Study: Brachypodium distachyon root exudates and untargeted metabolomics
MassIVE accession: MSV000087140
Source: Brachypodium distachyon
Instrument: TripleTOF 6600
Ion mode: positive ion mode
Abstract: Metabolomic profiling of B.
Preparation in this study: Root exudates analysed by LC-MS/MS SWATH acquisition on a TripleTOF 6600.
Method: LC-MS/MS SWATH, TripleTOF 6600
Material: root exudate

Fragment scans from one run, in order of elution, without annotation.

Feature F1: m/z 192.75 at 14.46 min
56.0494 98
56.9643 31
57.0568 33
61.0109 38
70.0645 211
72.0796 38
72.9360 56
79.0199 50
84.0784 37
86.0600 41
87.0663 52
100.0747 999
100.9129 57
108.0092 49
114.0898 271
118.9230 77
119.9183 73
152.0339 123
174.0044 90
175.0060 78
176.0027 98
189.9835 213

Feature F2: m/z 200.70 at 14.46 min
56.0477 143
57.9345 440
59.9290 185
70.0643 205
72.9366 158
79.0200 325
100.0755 732
101.0775 754
114.0868 208
115.0918 140
118.9173 110
119.9167 380
120.9231 475
121.9105 119
122.9182 153
127.0529 130
128.0568 121
130.0611 155
134.9172 97
135.9456 621
137.9400 203
154.0609 318
156.0779 115
163.9515 241
165.9487 121
181.0742 502
197.0620 999
198.0595 821

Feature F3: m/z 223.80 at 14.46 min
61.0091 44
62.0175 33
79.0206 97
86.0950 59
87.9813 77
100.0750 58
100.9879 52
103.0050 999
104.0063 144
105.0000 167
110.0574 174
126.9571 37
127.9668 96
128.0452 101
128.9441 56
130.9591 65
134.9528 45
142.9889 206
146.0572 291
146.9939 567
147.9939 82
148.9900 53
174.0058 38
174.9478 51
196.0579 98
205.9561 30
220.0379 31

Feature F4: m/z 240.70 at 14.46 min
84.9587 110
85.9711 134
86.0948 40
100.0736 50
130.9575 41
148.9608 790
149.9610 109
150.9574 145
153.8905 35
162.9721 44
163.9835 999
164.9848 151
165.9808 201
166.9182 31
168.9127 78
174.0041 70
196.0603 398
218.0299 383

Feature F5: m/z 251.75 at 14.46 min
90.9033 73
100.0756 178
114.0891 95
119.9154 337
120.9235 135
121.9103 132
124.9988 76
129.0674 172
130.0632 90
134.9393 183
134.9513 254
136.9336 123
153.8917 567
155.8900 407
156.0778 306
157.8874 138
168.9147 770
169.9162 72
170.9141 907
172.9110 503
174.0039 297
174.9073 130
189.9802 75
196.0608 999
218.0303 864
219.0312 193
220.0290 161
234.0070 466

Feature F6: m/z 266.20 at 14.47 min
70.0647 167
100.0749 31
101.9486 80
103.0530 123
116.0694 391
117.0199 44
118.9233 41
120.0797 999
121.0825 74
133.9463 60
134.9385 54
179.9594 41
180.9798 44
196.0617 143
196.9747 30
249.9793 36
251.9786 34

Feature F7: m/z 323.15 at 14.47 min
86.0956 103
100.0743 117
101.9480 115
114.0914 98
120.0796 190
146.0574 581
148.9605 162
152.9436 488
154.9399 201
162.9710 73
163.9844 666
164.9865 117
165.9816 138
170.9146 267
172.9108 222
179.9612 559
196.0611 999
197.0622 79
218.0303 569
219.0313 94
220.0267 83
220.0819 91
234.0082 465
241.9966 194
249.9784 266
251.9794 387
253.9765 192
296.0440 174

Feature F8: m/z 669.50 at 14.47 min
86.0960 240
116.0695 277
146.0580 68
188.0683 421
189.0803 130
196.0617 999
197.0646 71
199.1777 143
205.0948 294
218.0388 232
234.0146 394
263.1348 104
296.0428 70
375.1606 77
391.1148 138
393.1695 285
413.0854 375
414.0857 95
415.0808 91
429.0617 207
445.0318 91
447.0313 89
588.2241 72
599.3788 360
600.3838 113
608.1378 75
624.1154 77
659.3036 142

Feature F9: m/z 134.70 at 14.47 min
50.9722 370
55.9339 70
56.9654 70
57.9342 89
58.9877 999
61.0098 114
62.0172 68
62.9897 968
64.9850 85
72.9361 228
73.9739 117
74.9768 460
75.9792 123
78.0130 128
81.9893 283
82.9907 620
83.9914 61
84.9585 139
85.9614 142
86.9558 85
86.9697 66
87.9716 62
101.9959 120
102.9683 125
102.9990 59
103.9693 78
103.9931 56
104.9657 73

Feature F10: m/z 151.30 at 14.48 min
55.9340 158
57.9338 369
59.9296 196
61.0092 112
61.9264 90
62.0183 78
62.9886 162
70.9401 51
71.9278 76
72.9361 999
74.9337 107
84.0430 58
84.9565 48
87.9058 252
100.9138 43
102.9272 179
116.9068 79
117.9143 77
118.9083 45
119.9147 58
120.9267 104
122.9172 58
130.9502 68
132.9367 73
135.0302 122
135.9267 78
137.9159 48
137.9417 47

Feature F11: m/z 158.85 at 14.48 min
56.9633 49
57.9330 69
58.0646 60
61.0099 152
62.0168 45
62.9884 49
63.9970 551
79.0204 999
80.0216 31
119.9172 85
120.9232 78
135.9460 43

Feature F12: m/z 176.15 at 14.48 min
55.9333 104
56.9410 111
57.0687 36
57.9329 82
58.9864 60
59.9287 36
61.0107 51
70.0639 107
72.9359 112
74.0583 32
79.0198 241
81.0688 51
100.9119 56
101.0016 999
101.9205 157
101.9489 40
102.0016 80
102.9277 104
118.9217 46
120.9235 30
121.9093 43
123.1141 47
132.9371 110
134.9528 418
135.9486 32

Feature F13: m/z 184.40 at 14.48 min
56.0484 57
57.9342 32
61.0092 39
63.9974 32
70.0644 42
79.0208 187
84.9586 91
91.0525 54
100.0730 56
100.9874 64
101.9957 40
102.9125 43
102.9695 158
103.9398 82
108.0280 153
119.0001 125
130.9497 220
135.9464 30
144.9663 36
145.9705 39
174.0046 999
175.0044 125
176.0010 53
179.0004 55
181.9506 65

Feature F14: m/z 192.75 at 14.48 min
56.0492 111
56.9633 33
57.0565 42
61.0094 48
70.0646 250
72.9361 64
79.0201 68
86.0586 49
87.0667 58
100.0744 999
100.9122 60
101.0763 31
108.0105 72
114.0898 262
118.9230 100
119.9165 72
152.0353 121
174.0054 70
175.0066 71
176.0015 96
189.9810 188

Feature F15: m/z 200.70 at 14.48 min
56.0491 123
57.9347 352
70.0630 173
71.0693 115
72.9370 166
79.0202 294
100.0742 995
100.9889 94
101.0775 522
114.0896 131
115.0926 126
116.9059 90
119.9163 293
120.9232 448
121.9101 126
122.9192 118
127.0516 137
128.0589 95
134.9158 92
135.9464 750
137.9417 286
154.0620 329
156.0800 123
163.9533 303
165.9483 117
181.0721 522
197.0619 999
198.0563 773

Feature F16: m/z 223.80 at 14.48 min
61.0103 46
62.0186 46
79.0187 97
86.0947 112
87.9799 63
100.0733 47
100.9901 73
103.0044 999
104.0058 125
105.0014 149
110.0579 205
127.9654 121
128.0476 153
128.9456 68
130.9587 79
134.9509 36
142.9895 215
146.0588 280
146.9939 603
147.9931 75
148.9897 104
174.0048 34
174.9487 48
196.0614 108

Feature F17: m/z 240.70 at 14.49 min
84.9589 93
85.9716 126
86.0948 38
100.0741 44
148.9606 728
149.9615 125
150.9585 130
162.9708 37
163.9840 999
164.9845 159
165.9814 197
168.9138 72
174.0036 75
174.9512 31
196.0620 360
218.0302 377

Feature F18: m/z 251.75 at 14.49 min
100.0745 157
114.0904 84
119.9152 339
120.9223 139
121.9113 134
124.9995 85
128.0601 65
129.0678 170
130.0633 105
134.9442 442
136.9345 115
153.8915 595
155.8896 432
156.0777 352
157.8871 147
168.9147 713
170.9131 999
172.9109 557
174.0045 335
174.9081 160
176.0014 73
189.9826 76
196.0613 992
197.0639 71
218.0301 844
219.0314 165
220.0274 201
234.0064 492

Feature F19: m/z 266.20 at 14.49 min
70.0649 155
74.0594 47
100.0740 34
101.9491 69
103.0529 116
116.0694 402
117.0207 49
118.9230 56
120.0796 999
121.0823 90
133.9458 58
134.9391 57
136.9527 30
179.9607 45
180.9805 43
196.0611 121
249.9798 40
251.9801 35

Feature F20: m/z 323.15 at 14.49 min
86.0951 117
100.0737 114
101.9483 140
114.0892 104
116.0689 113
120.0792 244
134.9398 73
146.0581 513
148.9607 126
152.9431 484
154.9395 197
163.9837 562
164.9844 92
165.9808 112
170.9141 260
172.9114 188
179.9612 471
196.0614 999
197.0631 77
218.0312 527
219.0325 115
220.0278 95
234.0067 480
241.9963 171
249.9780 259
251.9787 388
253.9745 178
296.0442 166

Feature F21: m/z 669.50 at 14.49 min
70.0651 73
86.0961 465
116.0695 373
188.0682 253
189.0804 78
196.0617 999
199.1777 309
201.1211 89
205.0949 180
218.0392 234
227.1721 112
229.1169 98
234.0148 418
263.1350 107
296.0422 73
391.1146 138
393.1697 191
413.0845 367
414.0869 95
415.0825 96
429.0621 211
445.0315 100
447.0322 100
599.3803 517
600.3818 149
608.1379 74
624.1138 74
659.3029 147

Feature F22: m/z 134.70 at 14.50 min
50.9719 377
55.9344 89
56.9641 64
57.9338 88
58.9877 999
59.9849 47
61.0097 103
62.0179 63
62.9894 884
64.9848 79
72.9363 229
73.9740 103
74.9761 376
75.9801 148
78.0123 123
81.9895 237
82.9908 585
84.9577 115
85.9626 109
86.9543 78
90.0052 51
101.9955 115
102.9689 113
102.9969 73
103.9684 55
103.9930 80
104.9664 81
116.9073 63

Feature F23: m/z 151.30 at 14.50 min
55.9338 146
56.0486 47
57.9338 396
59.9295 159
61.0095 92
61.9284 54
62.0176 49
62.9901 167
71.9280 70
72.9364 999
74.9358 110
78.0118 51
79.0208 68
87.9045 205
88.9125 51
100.9142 65
102.9280 220
103.9402 45
108.0274 57
116.9059 64
117.9151 99
119.9159 48
120.9236 51
130.9519 89
132.9412 70
135.0281 99
135.9243 58
139.9407 42

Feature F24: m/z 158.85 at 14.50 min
56.9636 41
57.9339 56
58.0637 58
61.0102 145
62.0183 67
62.9898 47
63.9974 524
79.0204 999
81.0153 41
100.0741 37
119.9164 81
120.9225 57
135.9443 32

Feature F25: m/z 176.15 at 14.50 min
55.9335 77
56.9411 107
57.9339 65
58.9878 66
61.0099 53
70.0650 77
72.9356 116
79.0199 235
81.0695 33
94.8978 33
101.0018 999
101.9184 88
101.9489 34
101.9978 78
102.9272 69
117.0198 34
118.9202 36
119.9160 52
120.9198 45
121.9106 49
132.9368 67
134.9544 364
135.9489 41

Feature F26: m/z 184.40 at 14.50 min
56.0493 74
57.9330 37
61.0104 33
70.0640 49
79.0199 169
84.9581 139
91.0545 46
100.0752 47
100.9891 77
101.9980 43
102.9111 41
102.9680 132
103.9403 50
104.9299 42
108.0279 143
119.0006 134
130.9503 221
174.0047 999
175.0030 71
176.0007 48
179.0037 43
181.9514 55

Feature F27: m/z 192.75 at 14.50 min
56.0496 114
56.9646 37
57.0566 38
61.0101 45
70.0649 225
72.9369 50
79.0199 61
84.0791 32
86.0588 53
87.0668 58
100.0745 999
100.9124 55
101.0775 37
108.0097 65
114.0893 275
118.9232 73
119.9174 72
152.0349 122
174.0028 76
175.0054 96
176.0015 92
189.9812 179

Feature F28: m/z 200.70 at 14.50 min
56.0481 143
57.9338 341
59.9285 147
70.0647 218
72.9372 167
79.0204 337
100.0738 999
100.1102 102
100.9893 98
101.0776 494
105.9000 155
114.0869 111
115.0919 143
119.9155 312
120.9228 339
121.9103 107
122.9184 119
127.0516 124
130.0636 103
135.9474 688
137.9404 248
142.1570 119
148.9319 95
154.0609 289
163.9533 306
181.0724 510
197.0620 967
198.0592 968

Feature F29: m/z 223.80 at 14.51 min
61.0095 75
62.0161 43
79.0196 79
86.0947 190
87.9819 81
100.0732 63
100.9879 90
103.0052 999
104.0052 144
105.0031 160
110.0590 182
118.9234 38
126.9551 54
127.9656 112
128.0486 135
128.9432 74
130.9591 68
142.9890 218
146.0580 175
146.9935 670
147.9933 104
148.9921 63
174.0040 45
174.9475 55
196.0629 127
205.9548 37
218.0278 51
220.0352 35

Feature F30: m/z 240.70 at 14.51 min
84.9591 75
85.9717 121
86.0958 31
100.0748 39
148.9608 768
149.9614 98
150.9583 122
156.0780 31
162.9701 41
163.9843 999
164.9841 128
165.9809 191
168.9136 72
174.0038 77
196.0611 362
218.0302 342
